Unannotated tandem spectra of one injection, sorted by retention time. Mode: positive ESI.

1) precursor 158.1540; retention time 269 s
102.0893: I = 453,
117.0194: I = 236,
140.1092: I = 209,
141.0898: I = 222,
158.1564: I = 1000

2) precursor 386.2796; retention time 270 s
79.0627: I = 348,
104.0663: I = 367,
113.0981: I = 405,
115.0877: I = 310,
117.0947: I = 316,
120.0865: I = 323,
153.0523: I = 519,
167.1038: I = 310,
175.0309: I = 310,
218.1582: I = 310,
247.1689: I = 481,
259.2008: I = 310,
269.2304: I = 430,
340.2723: I = 335,
353.2376: I = 525,
366.8825: I = 323,
367.2063: I = 374,
386.2797: I = 1000

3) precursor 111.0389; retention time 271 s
87.0019: I = 455,
90.0091: I = 740,
99.0128: I = 1000

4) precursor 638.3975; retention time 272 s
87.0441: I = 710,
89.0583: I = 538,
102.0657: I = 766,
133.0841: I = 896,
155.0976: I = 1000,
177.1162: I = 724,
190.1100: I = 497,
199.1244: I = 490,
243.1506: I = 724,
245.1915: I = 462,
265.1691: I = 634,
308.1810: I = 476,
318.9204: I = 469,
333.2137: I = 462,
393.4449: I = 490,
407.4834: I = 497,
424.1678: I = 455,
550.1315: I = 476

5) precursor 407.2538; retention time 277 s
101.0565: I = 263,
110.1035: I = 297,
123.0807: I = 274,
125.0625: I = 314,
125.0981: I = 394,
135.1211: I = 366,
139.0508: I = 303,
189.1097: I = 548,
223.0982: I = 394,
231.1268: I = 303,
254.1464: I = 292,
295.1920: I = 383,
333.2080: I = 309,
387.1963: I = 326,
390.1749: I = 360,
392.3455: I = 263,
405.1460: I = 280,
407.2558: I = 1000

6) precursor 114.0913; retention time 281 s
82.5363: I = 132,
114.0910: I = 1000

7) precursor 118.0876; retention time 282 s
116.9679: I = 236,
118.0367: I = 360,
118.0852: I = 1000,
118.1097: I = 239

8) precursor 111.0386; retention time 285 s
79.0185: I = 778,
87.0038: I = 875,
88.0210: I = 931,
96.0072: I = 958,
99.0143: I = 667,
102.0361: I = 1000,
108.0150: I = 917,
111.0378: I = 972

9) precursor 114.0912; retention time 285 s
114.0642: I = 160,
114.0905: I = 1000

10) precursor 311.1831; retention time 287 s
95.0842: I = 324,
119.0843: I = 269,
139.1109: I = 280,
147.1127: I = 352,
153.0892: I = 291,
158.0505: I = 330,
171.0872: I = 302,
185.0730: I = 302,
203.1343: I = 319,
207.1346: I = 308,
208.9813: I = 308,
251.0312: I = 275,
251.9738: I = 253,
275.1977: I = 637,
277.2183: I = 308,
294.2057: I = 335,
309.2112: I = 291,
311.1803: I = 1000

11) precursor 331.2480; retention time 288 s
86.0957: I = 292,
113.0939: I = 302,
123.1204: I = 296,
149.0595: I = 1000,
150.0763: I = 266,
167.1372: I = 332,
177.1624: I = 507,
258.1073: I = 256,
271.1779: I = 292,
272.1052: I = 276,
276.0148: I = 246,
286.8496: I = 387,
299.0950: I = 251,
303.1449: I = 322,
305.1175: I = 251,
313.2303: I = 256,
314.1704: I = 256,
314.2091: I = 286

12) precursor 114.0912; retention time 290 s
76.1348: I = 141,
92.9217: I = 118,
114.0928: I = 1000

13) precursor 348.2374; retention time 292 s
88.0621: I = 554,
99.0403: I = 415,
113.0982: I = 423,
117.0711: I = 485,
125.0958: I = 861,
136.0743: I = 539,
152.1094: I = 461,
183.1364: I = 461,
189.1122: I = 1000,
189.1382: I = 423,
249.2737: I = 508,
311.2132: I = 461,
313.2004: I = 584,
315.1896: I = 438,
329.1763: I = 477,
331.2968: I = 431,
337.0203: I = 546,
346.2945: I = 415

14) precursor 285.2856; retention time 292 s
111.0777: I = 516,
113.0580: I = 432,
140.1445: I = 369,
171.9725: I = 569,
187.1695: I = 474,
202.0987: I = 590,
209.1998: I = 337,
239.1498: I = 527,
240.1716: I = 506,
240.2296: I = 1000,
241.2449: I = 695,
249.1388: I = 453,
250.2539: I = 432,
253.1492: I = 463,
253.3073: I = 611,
269.1978: I = 516,
269.2533: I = 506,
270.0367: I = 474

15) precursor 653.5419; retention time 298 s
133.0879: I = 245,
177.1126: I = 166,
199.1222: I = 129,
222.1402: I = 122,
229.8141: I = 126,
243.1476: I = 128,
256.1661: I = 140,
287.1664: I = 129,
300.1895: I = 142,
337.1006: I = 166,
338.1417: I = 161,
338.2677: I = 1000,
339.2725: I = 187,
403.2569: I = 124,
471.4309: I = 159,
477.4931: I = 184,
503.2802: I = 135,
633.2977: I = 129

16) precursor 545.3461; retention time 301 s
87.0427: I = 869,
111.0400: I = 908,
124.0810: I = 974,
133.0896: I = 684,
143.1064: I = 684,
168.1075: I = 790,
170.1136: I = 684,
225.1040: I = 697,
303.0584: I = 842,
310.2189: I = 697,
340.1331: I = 710,
379.2033: I = 803,
395.2292: I = 1000,
404.2394: I = 869,
413.2662: I = 710,
487.1369: I = 737,
511.3325: I = 710,
524.3940: I = 697

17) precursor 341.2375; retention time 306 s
116.0753: I = 634,
123.0853: I = 571,
130.0581: I = 411,
163.0750: I = 1000,
186.9603: I = 562,
207.0977: I = 589,
255.1746: I = 402,
265.1753: I = 536,
296.2356: I = 509,
306.2475: I = 447,
309.2466: I = 438,
322.2345: I = 473,
322.9522: I = 411,
324.1787: I = 411,
329.1982: I = 509,
339.1491: I = 482,
339.1845: I = 473,
339.2212: I = 848

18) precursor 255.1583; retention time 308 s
89.0612: I = 421,
97.0288: I = 326,
99.1136: I = 237,
111.1134: I = 216,
117.0884: I = 321,
121.1062: I = 211,
137.1346: I = 200,
145.0992: I = 226,
161.0918: I = 316,
163.0709: I = 221,
167.1528: I = 221,
181.1298: I = 295,
216.9739: I = 337,
227.1328: I = 1000,
237.1805: I = 189,
239.1347: I = 353,
252.0405: I = 247,
253.1400: I = 195

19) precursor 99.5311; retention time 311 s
97.0268: I = 1000

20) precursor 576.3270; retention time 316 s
89.0761: I = 448,
102.0685: I = 343,
111.0735: I = 348,
124.0790: I = 727,
133.0868: I = 891,
146.0933: I = 602,
146.1186: I = 448,
155.0970: I = 637,
164.1081: I = 343,
168.1072: I = 691,
177.1089: I = 448,
190.1183: I = 1000,
199.1235: I = 602,
221.1401: I = 428,
265.7094: I = 348,
279.8460: I = 408,
461.1797: I = 333,
470.9690: I = 348

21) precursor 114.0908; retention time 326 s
108.7290: I = 159,
114.0903: I = 1000

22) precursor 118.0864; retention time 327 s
94.5153: I = 218,
118.0871: I = 1000

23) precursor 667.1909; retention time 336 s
89.0592: I = 426,
102.0663: I = 419,
146.0921: I = 358,
164.1005: I = 392,
201.1249: I = 385,
221.1386: I = 487,
233.1258: I = 358,
242.0762: I = 392,
310.1839: I = 358,
311.1404: I = 432,
324.9448: I = 406,
330.7073: I = 432,
337.1040: I = 365,
338.1196: I = 378,
353.0800: I = 1000,
456.3045: I = 399,
547.0165: I = 372,
612.4012: I = 385

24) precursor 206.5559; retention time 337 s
105.0348: I = 1000,
163.1774: I = 282,
178.9996: I = 359,
186.0670: I = 204,
195.0564: I = 437,
205.0429: I = 408

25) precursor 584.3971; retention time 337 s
101.0597: I = 235,
102.0703: I = 273,
149.0893: I = 281,
166.0826: I = 231,
185.1028: I = 227,
205.1596: I = 240,
239.2975: I = 227,
267.0723: I = 307,
284.1885: I = 1000,
300.2928: I = 281,
302.2250: I = 302,
305.2496: I = 223,
339.1587: I = 227,
359.1674: I = 277,
398.2625: I = 223,
476.3730: I = 240,
527.1702: I = 214,
582.3304: I = 260

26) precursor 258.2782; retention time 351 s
108.0894: I = 686,
113.0982: I = 828,
137.1275: I = 486,
147.1079: I = 686,
177.2207: I = 214,
185.1570: I = 643,
189.1684: I = 329,
193.1896: I = 571,
196.2298: I = 200,
218.8459: I = 1000,
219.0489: I = 386,
241.9525: I = 471,
250.1722: I = 857

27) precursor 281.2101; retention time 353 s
80.9475: I = 633,
109.0983: I = 662,
123.0874: I = 471,
133.0702: I = 780,
149.0238: I = 691,
167.0345: I = 633,
183.1123: I = 750,
189.1657: I = 809,
205.1910: I = 603,
207.1348: I = 691,
220.9390: I = 618,
225.1220: I = 691,
247.2169: I = 1000,
264.2114: I = 559,
265.1784: I = 721,
267.1146: I = 618,
271.1389: I = 941,
279.1616: I = 647

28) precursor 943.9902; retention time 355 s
99.0424: I = 558,
117.0922: I = 611,
133.0862: I = 1000,
146.0898: I = 637,
161.1346: I = 540,
177.1097: I = 549,
185.7797: I = 637,
303.1798: I = 513,
325.3501: I = 540,
328.2070: I = 611,
345.2154: I = 637,
441.2249: I = 513,
798.4218: I = 522,
869.0022: I = 611,
898.2762: I = 593,
920.9631: I = 646,
937.4882: I = 575,
943.9826: I = 920

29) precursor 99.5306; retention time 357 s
99.0027: I = 130,
99.5309: I = 1000

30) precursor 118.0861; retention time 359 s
99.0007: I = 171,
118.0863: I = 1000

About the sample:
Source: Homo sapiens
Mass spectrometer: maXis
Study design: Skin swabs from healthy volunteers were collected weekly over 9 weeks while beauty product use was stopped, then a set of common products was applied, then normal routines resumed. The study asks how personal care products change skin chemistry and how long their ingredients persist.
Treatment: personal products resumed
Clinical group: healthy
Material: skin swab, Face
Method: C18 positive ESI, maXis Q-TOF
Time: week 9
Title: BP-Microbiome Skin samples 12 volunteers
